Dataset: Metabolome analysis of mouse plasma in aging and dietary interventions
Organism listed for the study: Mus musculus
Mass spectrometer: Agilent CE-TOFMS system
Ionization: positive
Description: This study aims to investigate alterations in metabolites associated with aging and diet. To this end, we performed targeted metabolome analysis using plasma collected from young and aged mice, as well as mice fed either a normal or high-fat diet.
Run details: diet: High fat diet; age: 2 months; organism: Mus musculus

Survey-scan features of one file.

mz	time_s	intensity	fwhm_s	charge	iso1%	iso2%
64.017	2226	3.7e3	69	-	-	-
66.024	2227	9.1e3	13	-	-	-
66.832	2227	3.8e3	5	-	-	-
116.996	2228	5.5e3	14	-	-	-
68.073	2228	2.7e3	5	-	-	-
66.249	2230	8.0e3	5	-	-	-
68.998	2230	5.7e3	41	-	-	-
66.907	2231	3.4e3	5	-	-	-
66.253	2232	8.1e3	7	-	-	-
425.219	2232	7.0e3	23	-	-	-
68.023	2232	3.7e3	3	-	-	-
67.162	2233	3.2e3	5	-	-	-
125.039	2233	2.7e3	37	-	-	-
67.209	2234	2.9e3	5	-	-	-
267.228	2235	2.6e3	13	-	-	-
68.021	2236	4.2e3	35	-	-	-
66.305	2236	7.2e3	4	-	-	-
116.986	2236	4.6e3	5	-	-	-
297.238	2236	2.7e3	9	-	-	-
122.059	2239	4.1e3	81	-	-	-
67.002	2239	3.1e3	7	-	-	-
151.095	2240	4.4e3	9	-	-	-
116.996	2240	5.4e3	9	-	-	-
153.031	2241	6.9e3	33	-	-	-
66.418	2245	5.8e3	5	-	-	-
66.160	2246	1.3e4	7	-	-	-
182.033	2246	3.3e3	152	-	-	-
93.052	2247	2.9e3	22	-	-	-
425.213	2248	7.2e3	9	-	-	-
66.196	2248	1.2e4	5	-	-	-
65.883	2248	1.0e4	5	-	-	-
67.219	2248	2.9e3	4	-	-	-
151.089	2251	4.1e3	8	-	-	-
182.038	2252	2.7e3	7	-	-	-
425.220	2252	6.4e3	4	-	-	-
66.766	2252	3.9e3	5	-	-	-
67.299	2252	2.6e3	7	-	-	-
66.568	2253	4.8e3	8	-	-	-
67.026	2253	3.2e3	7	-	-	-
179.028	2253	2.7e3	79	-	-	-
134.997	2254	6.1e3	37	-	-	-
116.996	2254	5.8e3	8	-	-	-
162.990	2254	5.3e3	37	-	-	-
151.095	2254	4.0e3	15	-	-	-
84.962	2254	3.5e3	111	-	-	-
297.239	2255	2.9e3	9	-	-	-
65.888	2256	1.1e4	5	-	-	-
251.073	2256	3.2e3	71	-	-	-
67.299	2256	2.6e3	7	-	-	-
425.213	2256	6.2e3	3	-	-	-
87.080	2258	2.7e3	23	-	-	-
67.342	2258	2.7e3	4	-	-	-
83.149	2258	2.7e3	13	-	-	-
66.230	2258	9.4e3	21	-	-	-
425.220	2258	6.4e3	6	-	-	-
66.474	2258	5.3e3	5	-	-	-
67.026	2258	3.4e3	3	-	-	-
135.023	2258	3.1e3	12	-	-	-
135.027	2259	2.7e3	11	-	-	-
68.998	2261	5.8e3	29	-	-	-
66.024	2262	8.9e3	5	-	-	-
66.978	2262	3.2e3	7	-	-	-
116.986	2263	4.4e3	5	-	-	-
297.239	2263	2.6e3	6	-	-	-
64.980	2264	2.7e3	6	-	-	-
66.469	2264	5.8e3	4	-	-	-
64.018	2264	3.3e3	16	-	-	-
66.160	2265	1.3e4	12	-	-	-
55.037	2266	1.1e4	18	-	-	-
67.304	2266	2.6e3	3	-	-	-
195.039	2269	1.1e4	7	-	-	-
69.000	2269	4.4e3	7	-	-	-
177.011	2270	1.1e4	7	-	-	-
161.031	2270	5.9e3	7	-	-	-
68.016	2270	3.4e3	9	-	-	-
269.058	2271	1.3e4	7	1	11	-
112.028	2271	1.0e4	9	-	-	-
66.333	2271	6.7e3	5	-	-	-
253.078	2272	7.6e3	9	1	21	-
644.013	2273	9.3e3	18	-	-	-
385.298	2273	2.7e3	4	-	-	-
171.090	2274	3.4e3	15	-	-	-
66.700	2274	4.1e3	8	-	-	-
229.070	2276	1.0e4	33	-	-	-
249.077	2276	6.2e3	18	-	-	-
66.850	2276	3.5e3	5	-	-	-
67.323	2276	2.6e3	6	-	-	-
66.343	2276	6.1e3	6	-	-	-
66.860	2276	3.5e3	5	-	-	-
457.353	2276	3.3e3	440	-	-	-
66.992	2276	3.0e3	6	-	-	-
197.087	2278	8.9e3	23	-	-	-
204.577	2278	7.8e3	17	-	-	-
167.036	2278	3.0e3	19	-	-	-
151.066	2278	6.4e3	21	2	17	-
369.301	2278	5.8e3	615	-	-	-
151.095	2278	4.6e3	26	-	-	-
67.025	2278	3.2e3	7	-	-	-
166.042	2278	3.2e3	24	-	-	-
67.195	2279	2.8e3	6	-	-	-
212.064	2280	5.7e3	23	-	-	-
297.245	2280	3.9e3	18	1	23	-
210.064	2280	6.8e3	36	-	-	-
426.220	2280	3.1e3	31	-	-	-
213.064	2281	3.3e3	13	-	-	-
240.098	2283	8.0e3	36	2	34	-
385.291	2283	3.1e3	9	-	-	-
195.063	2284	4.9e3	17	-	-	-
194.072	2284	8.9e3	35	2	31	-
158.161	2284	3.2e3	12	-	-	-
248.086	2285	9.2e3	35	2	24	-
174.536	2285	3.3e3	20	-	-	-
66.160	2286	1.1e4	8	-	-	-
413.323	2286	4.3e3	1259	-	-	-
69.056	2287	6.4e3	9	-	-	-
68.022	2287	3.5e3	5	-	-	-
107.069	2288	4.9e3	8	-	-	-
204.582	2288	5.7e3	19	-	-	-
217.105	2288	2.8e3	23	-	-	-
112.031	2289	4.9e3	8	-	-	-
202.563	2289	3.2e3	35	-	-	-
385.292	2289	3.1e3	7	-	-	-
193.090	2290	3.3e3	25	-	-	-
93.566	2290	5.8e3	5	-	-	-
328.073	2290	3.7e3	23	-	-	-
185.385	2290	2.7e3	21	-	-	-
135.069	2290	2.6e3	15	-	-	-
207.084	2291	1.3e4	30	1	12	-
159.055	2291	1.1e4	15	-	-	-
288.077	2291	6.9e3	20	-	-	-
103.039	2291	6.5e3	22	-	-	-
195.068	2291	4.3e3	13	-	-	-
149.118	2292	9.6e3	21	-	-	-
246.073	2292	8.1e3	31	2	29	-
283.091	2292	7.3e3	21	-	-	-
352.583	2292	6.5e3	6	2	33	-
292.100	2292	5.5e3	7	-	-	-
93.633	2292	5.0e3	7	-	-	-
126.080	2292	6.2e3	17	-	-	-
66.455	2292	4.4e3	6	-	-	-
284.101	2292	4.3e3	31	2	30	-
344.595	2292	3.5e3	17	-	-	-
371.112	2293	4.1e3	20	-	-	-
123.067	2293	2.9e3	21	-	-	-
238.083	2294	5.5e3	33	-	-	-
292.093	2294	5.0e3	18	-	-	-
328.104	2294	2.6e3	27	-	-	-
190.078	2294	4.4e3	23	-	-	-
282.594	2294	2.8e3	6	-	-	-
134.080	2295	3.6e3	13	-	-	-
115.433	2295	3.5e3	5	-	-	-
317.086	2295	3.2e3	29	-	-	-
163.126	2296	3.7e3	14	-	-	-
289.093	2296	3.5e3	22	-	-	-
163.063	2296	1.3e4	23	-	-	-
290.078	2296	6.8e3	26	-	-	-
352.590	2296	6.3e3	9	-	-	-
336.105	2296	5.2e3	26	-	-	-
209.560	2296	5.1e3	22	-	-	-
107.072	2296	4.9e3	17	-	-	-
66.502	2296	4.4e3	5	-	-	-
205.071	2296	2.9e3	35	-	-	-
373.122	2296	2.8e3	21	-	-	-
372.121	2297	8.8e3	21	2	41	-
282.091	2297	7.0e3	25	-	-	-
326.120	2297	3.7e3	20	-	-	-
97.031	2298	7.1e3	23	-	-	-
66.380	2298	5.2e3	7	-	-	-
66.738	2298	3.4e3	5	-	-	-
487.367	2298	3.0e3	12	-	-	-
65.963	2299	8.1e3	5	-	-	-
66.249	2299	6.5e3	5	-	-	-
219.036	2300	3.7e3	16	-	-	-
67.181	2300	3.0e3	6	-	-	-
387.610	2301	3.5e3	11	2	56	-
201.569	2301	3.3e3	22	-	-	-
66.964	2301	2.8e3	5	-	-	-
290.585	2301	2.6e3	21	-	-	-
405.100	2302	2.7e3	17	-	-	-
384.124	2302	7.1e3	21	-	-	-
398.112	2302	5.6e3	18	-	-	-
385.283	2302	3.6e3	15	-	-	-
204.577	2302	3.4e3	6	-	-	-
426.220	2302	3.2e3	23	-	-	-
295.103	2303	1.1e4	31	-	-	-
219.043	2303	2.8e3	6	-	-	-
107.069	2304	5.2e3	12	-	-	-
204.582	2304	2.8e3	10	-	-	-
425.213	2305	1.2e4	7	-	-	-
218.048	2305	9.1e3	20	-	-	-
298.082	2305	3.8e3	33	-	-	-
385.292	2306	3.1e3	5	-	-	-
55.016	2306	5.9e3	14	-	-	-
73.032	2306	2.6e3	27	-	-	-
288.254	2307	1.3e4	47	1	21	-
425.220	2307	1.2e4	35	-	-	-
66.028	2307	8.2e3	4	-	-	-
249.077	2307	4.0e3	15	-	-	-
169.036	2307	3.6e3	15	-	-	-
66.926	2307	3.2e3	5	-	-	-
